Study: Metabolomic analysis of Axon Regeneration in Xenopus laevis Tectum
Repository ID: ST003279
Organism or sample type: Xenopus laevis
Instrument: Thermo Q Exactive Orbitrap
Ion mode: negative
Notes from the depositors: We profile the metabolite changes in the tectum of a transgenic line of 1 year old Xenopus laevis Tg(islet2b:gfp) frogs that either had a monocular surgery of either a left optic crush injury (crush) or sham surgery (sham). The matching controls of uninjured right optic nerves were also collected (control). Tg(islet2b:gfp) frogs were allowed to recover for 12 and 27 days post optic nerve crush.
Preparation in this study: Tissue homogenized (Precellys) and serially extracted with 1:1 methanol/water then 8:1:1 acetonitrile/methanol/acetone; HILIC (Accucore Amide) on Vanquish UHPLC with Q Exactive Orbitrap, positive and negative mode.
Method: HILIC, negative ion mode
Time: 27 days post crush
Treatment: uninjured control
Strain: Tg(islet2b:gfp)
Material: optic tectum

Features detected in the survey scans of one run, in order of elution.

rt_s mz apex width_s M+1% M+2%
230 223.084 4.0e3 16 - -
230 382.158 3.8e3 19 - -
230 146.938 3.6e3 10 - -
230 134.894 3.2e3 20 - -
230 181.838 3.2e3 10 - -
230 224.827 2.7e3 7 - -
230 210.884 2.5e3 22 - -
230 237.090 2.4e3 12 - -
231 256.920 4.6e3 7 - -
231 195.837 3.1e3 7 - -
231 132.019 2.5e3 29 - -
231 112.996 2.2e3 9 - -
233 203.799 5.1e4 15 - -
233 259.816 4.9e4 7 - -
233 248.961 4.0e4 4 - -
233 219.855 3.7e4 5 - -
233 209.833 3.6e4 5 - -
233 382.164 3.5e4 12 - -
233 188.897 3.1e4 12 - -
233 105.018 3.0e4 4 - -
233 182.022 2.8e4 4 - -
233 139.001 2.7e4 6 - -
233 107.993 2.7e4 7 - -
233 123.901 2.7e4 12 - -
233 221.852 2.6e4 8 - -
233 231.071 2.5e4 15 - -
233 194.988 2.5e4 13 - -
233 316.948 2.4e4 8 - -
233 167.836 2.2e4 22 - -
233 178.815 2.2e4 10 - -
233 190.894 2.2e4 10 - -
233 102.956 2.2e4 5 - -
233 199.799 2.1e4 4 - -
233 105.959 2.1e4 7 - -
233 118.930 2.0e4 7 - -
233 159.844 1.9e4 15 - -
233 176.817 1.8e4 16 - -
233 119.946 1.7e4 10 - -
233 140.912 1.7e4 8 - -
233 112.987 1.7e4 5 - -
233 199.809 1.5e4 20 - -
233 129.975 1.5e4 10 - -
233 92.927 1.4e4 5 - -
233 179.841 1.4e4 5 - -
233 196.946 1.3e4 5 - -
233 230.007 1.3e4 6 - -
233 177.844 1.3e4 16 - -
233 309.959 1.3e4 9 - -
233 142.909 1.2e4 9 - -
233 108.901 1.2e4 16 - -
233 257.047 1.2e4 10 - -
233 150.941 1.1e4 7 - -
233 146.965 1.1e4 18 - -
233 168.912 1.1e4 9 - -
233 162.835 1.0e4 9 - -
233 110.898 1.0e4 8 - -
233 104.953 1.0e4 6 - -
233 130.956 9.6e3 13 - -
233 264.935 9.5e3 9 - -
233 170.943 9.4e3 9 - -
233 94.924 9.2e3 8 - -
233 218.817 9.2e3 4 - -
233 199.798 8.8e3 6 - -
233 223.849 8.8e3 9 - -
233 116.927 8.8e3 12 - -
233 256.822 8.4e3 10 - -
233 258.819 8.4e3 9 - -
233 332.922 8.1e3 16 - -
233 119.993 8.1e3 5 - -
233 261.813 8.0e3 14 - -
233 131.035 7.9e3 6 - -
233 272.062 7.8e3 5 - -
233 184.019 7.7e3 10 - -
233 384.936 7.6e3 7 - -
233 120.927 7.6e3 9 - -
233 258.056 7.4e3 7 - -
233 163.846 7.3e3 10 - -
233 208.069 7.3e3 8 - -
233 203.844 7.3e3 12 - -
233 161.849 7.1e3 8 - -
233 156.886 7.1e3 17 - -
233 169.928 7.0e3 12 - -
233 245.947 6.9e3 8 - -
233 261.100 6.4e3 6 - -
233 335.999 5.7e3 8 - -
233 395.176 5.6e3 14 - -
233 145.941 5.5e3 10 - -
233 112.988 5.4e3 7 - -
233 452.924 5.4e3 13 - -
233 211.831 5.2e3 4 - -
233 197.837 4.8e3 9 - -
233 232.004 4.4e3 12 - -
233 192.891 4.3e3 10 - -
233 265.851 4.3e3 8 - -
233 197.780 4.1e3 6 - -
233 159.859 4.1e3 12 - -
233 260.104 4.0e3 16 - -
233 486.069 4.0e3 26 - -
233 204.871 3.9e3 13 - -
233 306.967 3.8e3 14 - -
233 285.085 3.8e3 19 - -
233 379.109 3.7e3 12 - -
233 183.920 3.7e3 7 - -
233 153.868 3.7e3 12 - -
233 148.950 3.5e3 17 - -
233 179.863 3.4e3 18 - -
233 146.891 3.2e3 29 - -
233 112.989 3.1e3 10 - -
233 209.041 2.9e3 8 - -
233 160.007 2.9e3 7 - -
233 259.044 2.8e3 16 - -
233 337.996 2.8e3 30 - -
233 197.790 2.8e3 7 - -
233 222.830 2.8e3 30 - -
233 210.931 2.8e3 7 - -
233 635.705 2.7e3 8 - -
233 197.796 2.6e3 15 - -
233 197.778 2.6e3 9 - -
233 297.153 2.5e3 17 - -
234 419.085 3.9e3 20 - -
234 90.009 3.6e3 8 - -
234 484.264 3.1e3 15 - -
234 243.796 2.8e3 21 - -
234 100.904 2.8e3 10 - -
235 309.102 3.7e3 20 - -
235 498.280 2.7e3 8 - -
237 144.991 2.2e4 13 - -
238 187.861 4.4e4 6 - -
238 137.008 7.6e3 6 - -
238 238.932 5.1e3 23 - -
238 87.720 3.1e3 6 - -
238 308.964 3.0e3 14 - -
239 162.841 6.2e3 14 - -
241 107.993 1.7e4 10 - -
242 180.972 4.7e4 4 - -
242 200.805 4.3e4 13 - -
242 259.817 4.3e4 4 - -
242 161.842 4.0e4 5 - -
242 248.961 3.7e4 4 - -
242 68.994 3.3e4 5 - -
242 166.832 3.0e4 9 - -
242 159.844 2.6e4 4 - -
242 195.816 2.5e4 6 - -
242 189.931 2.1e4 5 - -
242 172.083 1.6e4 6 - -
242 140.912 1.4e4 4 - -
242 316.948 1.3e4 5 - -
242 182.022 1.3e4 4 - -
242 190.894 1.3e4 4 - -
242 105.959 1.2e4 13 - -
242 177.865 1.2e4 30 - -
242 169.873 1.2e4 4 - -
242 199.800 1.2e4 8 - -
242 119.946 1.0e4 4 - -
242 118.930 9.6e3 5 - -
242 129.975 9.3e3 4 - -
242 264.935 8.5e3 4 - -
242 208.934 7.5e3 5 - -
242 256.822 7.4e3 4 - -
242 171.870 7.1e3 9 - -
242 184.019 6.0e3 4 - -
242 112.988 5.4e3 23 - -
242 80.973 5.3e3 9 - -
242 206.789 4.2e3 4 - -
242 297.869 3.5e3 5 - -
242 400.910 3.4e3 9 - -
242 141.867 3.2e3 13 - -
242 286.072 3.0e3 7 - -
242 335.999 2.7e3 8 - -
242 345.983 2.4e3 9 - -
242 125.883 2.1e3 14 - -
244 156.056 1.0e4 7 - -
244 187.894 2.9e3 14 - -
245 789.463 3.2e3 12 - -
245 181.838 2.2e3 5 - -
246 181.860 3.6e3 18 - -
247 142.896 1.1e4 4 - -
248 138.859 3.4e4 3 - -
248 221.800 2.9e4 4 - -
248 223.798 2.7e4 5 - -
248 128.959 2.7e4 5 - -
248 123.901 1.9e4 8 - -
248 225.796 1.5e4 5 - -
248 441.682 1.3e4 3 - -
248 179.902 1.2e4 9 - -
248 439.685 1.1e4 4 - -
248 443.679 9.5e3 3 - -
248 191.855 9.0e3 9 - -
248 174.955 8.7e3 9 - -
248 125.899 8.5e3 9 - -
248 185.865 8.1e3 4 - -
248 220.814 5.9e3 8 - -
248 155.970 4.8e3 3 - -
248 227.794 4.1e3 5 - -
248 210.824 3.9e3 6 - -
248 159.878 3.5e3 10 - -
248 181.899 3.5e3 9 - -
248 208.826 3.4e3 8 - -
248 247.890 3.1e3 4 - -
248 238.858 3.1e3 4 - -
